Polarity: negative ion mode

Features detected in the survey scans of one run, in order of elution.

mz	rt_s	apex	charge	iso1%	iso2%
135.903	1077	3.1e1	-	-	-
117.932	1077	2.7e1	-	-	-
114.941	1077	2.2e1	-	-	-
322.774	1077	1.9e1	-	-	-
650.617	1077	3.1e1	-	-	-
515.676	1077	3.0e1	-	-	-
130.879	1077	2.5e1	-	-	-
603.628	1077	2.4e1	-	-	-
230.866	1077	1.7e1	-	-	-
488.686	1077	1.7e1	-	-	-
326.828	1078	2.8e1	-	-	-
693.578	1078	2.4e1	-	-	-
710.583	1078	2.0e1	-	-	-
844.501	1078	1.5e1	-	-	-
568.711	1078	3.2e1	-	-	-
638.639	1078	2.8e1	-	-	-
190.871	1078	2.5e1	-	-	-
299.829	1078	2.1e1	-	-	-
176.854	1078	1.2e1	-	-	-
100.932	1079	3.5e1	-	-	-
652.636	1079	2.8e1	-	-	-
305.857	1079	1.9e1	-	-	-
706.591	1079	2.7e1	-	-	-
138.906	1079	2.6e1	-	-	-
421.784	1079	2.5e1	-	-	-
188.889	1079	1.7e1	-	-	-
771.554	1079	1.7e1	-	-	-
325.774	1079	1.0e1	-	-	-
788.544	1080	2.8e1	-	-	-
539.697	1080	2.7e1	-	-	-
336.798	1080	2.5e1	-	-	-
376.788	1080	2.1e1	-	-	-
669.628	1080	1.6e1	-	-	-
412.767	1080	1.6e1	-	-	-
320.807	1080	1.0e1	-	-	-
379.778	1080	3.6e1	-	-	-
252.831	1080	2.4e1	-	-	-
703.616	1080	2.1e1	-	-	-
467.768	1080	2.0e1	-	-	-
319.797	1080	1.7e1	-	-	-
742.545	1080	1.7e1	-	-	-
660.598	1080	1.3e1	-	-	-
219.870	1081	2.4e1	-	-	-
135.901	1081	2.1e1	-	-	-
206.974	1081	1.4e1	-	-	-
505.697	1081	1.2e1	-	-	-
171.873	1081	1.2e1	-	-	-
103.918	1081	3.4e1	-	-	-
481.712	1081	1.5e1	-	-	-
331.801	1081	1.3e1	-	-	-
642.637	1082	3.4e1	-	-	-
186.873	1082	1.9e1	-	-	-
761.578	1082	2.3e1	-	-	-
138.903	1082	2.2e1	-	-	-
162.931	1082	1.7e1	-	-	-
388.786	1082	1.5e1	-	-	-
829.536	1082	1.2e1	-	-	-
146.886	1082	1.2e1	-	-	-
537.714	1083	2.9e1	-	-	-
129.878	1083	2.1e1	-	-	-
183.015	1083	1.8e1	-	-	-
422.790	1083	1.3e1	-	-	-
452.710	1083	1.2e1	-	-	-
862.559	1083	9.1e0	-	-	-
182.894	1083	2.0e1	-	-	-
722.593	1083	1.8e1	-	-	-
755.583	1083	1.6e1	-	-	-
568.709	1084	2.5e1	-	-	-
607.662	1084	1.4e1	-	-	-
496.701	1084	2.5e1	-	-	-
527.702	1084	1.6e1	-	-	-
130.887	1084	1.1e1	-	-	-
364.793	1085	3.2e1	-	-	-
377.792	1085	1.8e1	-	-	-
171.875	1085	1.4e1	-	-	-
157.931	1085	6.0e0	-	-	-
687.618	1086	2.7e1	-	-	-
611.688	1086	2.2e1	-	-	-
134.864	1086	1.2e1	-	-	-
542.711	1086	1.0e1	-	-	-
576.675	1086	1.6e1	-	-	-
274.866	1086	1.3e1	-	-	-
495.697	1086	8.6e0	-	-	-
162.936	1086	8.2e0	-	-	-
770.575	1086	8.1e0	-	-	-
347.796	1087	2.4e1	-	-	-
554.725	1087	1.4e1	-	-	-
188.933	1087	1.2e1	-	-	-
115.924	1087	9.1e0	-	-	-
303.805	1087	7.1e0	-	-	-
331.805	1087	1.3e1	-	-	-
103.919	1088	2.3e1	-	-	-
533.703	1088	2.0e1	-	-	-
562.669	1088	1.1e1	-	-	-
145.931	1088	3.3e1	-	-	-
544.700	1088	9.1e0	-	-	-
385.749	1088	5.7e0	-	-	-
174.875	1089	3.6e1	-	-	-
147.943	1089	5.1e0	-	-	-
467.759	1089	1.8e1	-	-	-
290.800	1090	1.8e1	-	-	-
454.781	1090	1.5e1	-	-	-
625.642	1090	7.9e0	-	-	-
152.898	1090	2.2e1	-	-	-
525.704	1090	2.1e1	-	-	-
105.933	1090	1.2e1	-	-	-
194.904	1090	9.6e0	-	-	-
659.630	1090	9.1e0	-	-	-
336.861	1091	2.9e1	-	-	-
100.937	1091	1.1e1	-	-	-
261.865	1091	1.1e1	-	-	-
448.719	1091	7.1e0	-	-	-
697.661	1091	4.1e0	-	-	-
190.872	1092	1.3e1	-	-	-
117.933	1092	1.3e1	-	-	-
105.937	1092	1.0e1	-	-	-
683.619	1092	8.5e0	-	-	-
134.989	1092	9.5e0	-	-	-
206.970	1093	1.1e1	-	-	-
294.836	1093	1.0e1	-	-	-
346.778	1093	1.0e1	-	-	-
252.823	1093	8.1e0	-	-	-
253.836	1093	7.2e0	-	-	-
147.893	1093	7.1e0	-	-	-
606.654	1093	6.1e0	-	-	-
420.789	1093	1.9e1	-	-	-
118.990	1093	8.9e0	-	-	-
207.922	1093	6.1e0	-	-	-
640.656	1093	6.1e0	-	-	-
174.882	1094	2.6e1	-	-	-
332.794	1094	1.0e1	-	-	-
171.873	1094	1.0e1	-	-	-
230.870	1094	6.1e0	-	-	-
392.792	1094	4.1e0	-	-	-
219.868	1094	1.1e1	-	-	-
436.731	1095	6.1e0	-	-	-
334.786	1096	2.6e1	-	-	-
146.890	1096	9.1e0	-	-	-
174.877	1096	2.5e1	-	-	-
129.882	1096	1.0e1	-	-	-
105.930	1096	9.1e0	-	-	-
158.886	1096	4.1e0	-	-	-
497.726	1097	6.1e0	-	-	-
485.719	1097	5.1e0	-	-	-
539.683	1097	1.0e1	-	-	-
145.928	1098	1.8e1	-	-	-
290.797	1098	1.0e1	-	-	-
350.831	1098	6.1e0	-	-	-
469.775	1098	2.1e1	-	-	-
296.830	1099	6.1e0	-	-	-
148.904	1099	4.1e0	-	-	-
146.884	1099	7.1e0	-	-	-
134.863	1099	6.1e0	-	-	-
101.939	1100	1.0e1	-	-	-
673.638	1100	5.1e0	-	-	-
366.790	1101	8.0e0	-	-	-
611.706	1101	7.1e0	-	-	-
538.715	1101	7.1e0	-	-	-
297.820	1101	6.1e0	-	-	-
482.733	1101	6.1e0	-	-	-
180.899	1101	9.1e0	-	-	-
100.949	1101	7.4e0	-	-	-
616.683	1101	5.0e0	-	-	-
800.572	1101	3.0e0	-	-	-
134.993	1102	1.0e1	-	-	-
367.836	1102	7.1e0	-	-	-
689.624	1102	3.0e0	-	-	-
116.930	1102	1.5e1	-	-	-
150.913	1103	7.7e0	-	-	-
495.696	1103	6.1e0	-	-	-
144.880	1103	4.1e0	-	-	-
716.648	1103	7.1e0	-	-	-
159.886	1104	1.0e1	-	-	-
607.680	1104	5.1e0	-	-	-
470.772	1104	3.0e0	-	-	-
760.569	1104	2.0e0	-	-	-
173.873	1105	3.0e1	-	-	-
152.895	1105	2.0e1	-	-	-
134.985	1105	1.1e1	-	-	-
455.777	1105	7.1e0	-	-	-
330.791	1105	4.1e0	-	-	-
262.855	1105	2.4e1	-	-	-
129.882	1105	1.0e1	-	-	-
103.947	1105	7.1e0	-	-	-
557.768	1105	3.0e0	-	-	-
145.931	1106	1.7e1	-	-	-
171.882	1106	6.1e0	-	-	-
671.613	1106	5.1e0	-	-	-
146.895	1106	1.0e1	-	-	-
585.701	1106	6.1e0	-	-	-
290.790	1106	4.1e0	-	-	-
145.882	1106	3.4e0	-	-	-
116.925	1107	1.3e1	-	-	-
334.793	1107	1.1e1	-	-	-
340.822	1107	6.1e0	-	-	-
231.873	1107	5.1e0	-	-	-
217.857	1107	2.8e1	-	-	-
118.990	1107	7.1e0	-	-	-
365.805	1107	4.2e0	-	-	-
430.811	1107	4.1e0	-	-	-
